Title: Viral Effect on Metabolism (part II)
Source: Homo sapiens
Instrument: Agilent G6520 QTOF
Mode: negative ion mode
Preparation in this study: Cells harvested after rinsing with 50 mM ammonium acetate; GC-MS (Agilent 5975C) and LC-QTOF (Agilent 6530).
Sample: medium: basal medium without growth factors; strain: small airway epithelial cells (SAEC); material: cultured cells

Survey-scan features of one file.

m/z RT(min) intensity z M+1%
529.958 20.14 3.7e3 - -
528.962 20.16 6.6e3 - -
549.945 20.16 5.1e3 1 24
565.926 20.16 3.8e3 1 21
505.987 20.17 9.5e4 1 13
543.942 20.17 7.5e3 1 17
306.076 20.19 3.9e3 - -
587.973 20.19 3.6e3 - -
527.963 20.21 3.3e4 - -
426.021 20.21 8.9e3 - -
521.982 21.07 1.7e4 1 14
543.957 21.07 6.7e3 1 22
982.997 22.52 1.7e4 1 20
955.973 22.52 3.9e3 1 24
335.901 23.94 4.1e3 - -
116.962 24.72 4.4e3 - -
337.897 24.79 4.1e3 - -
258.921 24.84 9.0e3 - -
336.898 24.89 1.5e4 - -
210.920 24.97 3.8e3 - -
474.841 24.99 4.6e3 - -
194.939 25.07 5.7e3 - -
338.896 25.14 3.2e3 - -
396.864 25.22 7.7e3 - -
210.920 25.54 3.5e3 - -
208.934 25.64 3.7e3 1 19
310.901 26.09 4.8e3 - -
233.924 26.12 4.0e3 - -
210.920 26.22 3.5e3 - -
292.891 26.32 9.5e3 - -
982.996 26.39 3.0e4 1 19
1033.987 26.39 9.2e3 - -
1040.039 26.39 8.4e3 1 28
1176.236 26.39 6.8e3 1 45
955.972 26.39 5.9e3 1 20
996.011 26.39 5.2e3 1 22
286.911 26.45 4.5e3 - -
232.924 26.49 2.3e4 - -
234.923 26.49 3.3e3 - -
155.947 26.55 6.1e3 - -
136.937 26.60 1.6e4 - -
173.957 26.60 8.3e3 - -
174.956 26.60 8.1e3 - -
172.958 26.64 8.2e4 - -
154.947 26.64 5.9e4 - -
156.947 26.69 4.8e3 - -
408.281 26.77 5.8e3 - -
459.310 26.77 3.9e3 - -
275.220 26.79 1.7e4 - -
315.253 26.79 4.3e3 - -
230.988 26.79 3.6e3 - -
582.370 26.79 3.6e3 - -
433.296 26.80 3.1e4 - -
476.335 26.80 4.9e3 - -
449.290 26.80 4.8e3 - -
407.280 26.82 2.0e4 - -
253.021 26.82 7.5e3 1 20
280.983 26.82 6.6e3 - -
416.269 26.82 4.9e3 - -
447.275 26.82 4.7e3 - -
609.351 26.82 4.1e3 - -
434.297 26.87 9.1e3 - -
390.254 26.87 6.9e3 - -
330.984 26.87 6.8e3 - -
394.975 26.87 5.0e3 - -
235.182 26.89 6.6e3 - -
380.976 26.89 4.2e3 - -
591.335 26.89 3.7e3 1 55
473.282 26.89 3.4e3 - -
607.383 26.90 4.5e3 - -
444.972 26.90 3.8e3 - -
435.286 26.92 4.8e3 - -
461.298 26.94 3.9e3 - -
281.249 26.95 7.5e3 1 18
285.047 26.95 7.4e3 - -
265.148 26.99 1.8e4 1 16
581.368 26.99 9.1e3 - -
227.202 26.99 5.4e3 1 19
285.097 26.99 5.1e3 - -
174.059 27.02 3.4e3 - -
248.973 27.05 6.0e4 1 4
249.029 28.12 4.9e3 - -
325.019 28.14 4.4e3 - -
209.069 28.14 3.2e3 - -
249.024 28.34 5.3e3 - -
249.025 28.45 5.7e3 - -
249.029 28.72 5.0e3 - -
249.028 29.72 5.9e3 - -
247.047 29.82 9.9e3 - -
249.029 30.27 6.0e3 - -
249.023 30.99 5.8e3 - -
249.027 31.29 6.1e3 1 14
249.024 31.87 5.7e3 - -
249.028 32.70 6.2e3 1 14
249.024 32.95 5.9e3 - -
249.027 33.85 6.0e3 - -
249.025 34.10 6.2e3 - -
249.029 34.47 6.4e3 - -
249.026 34.77 6.2e3 - -
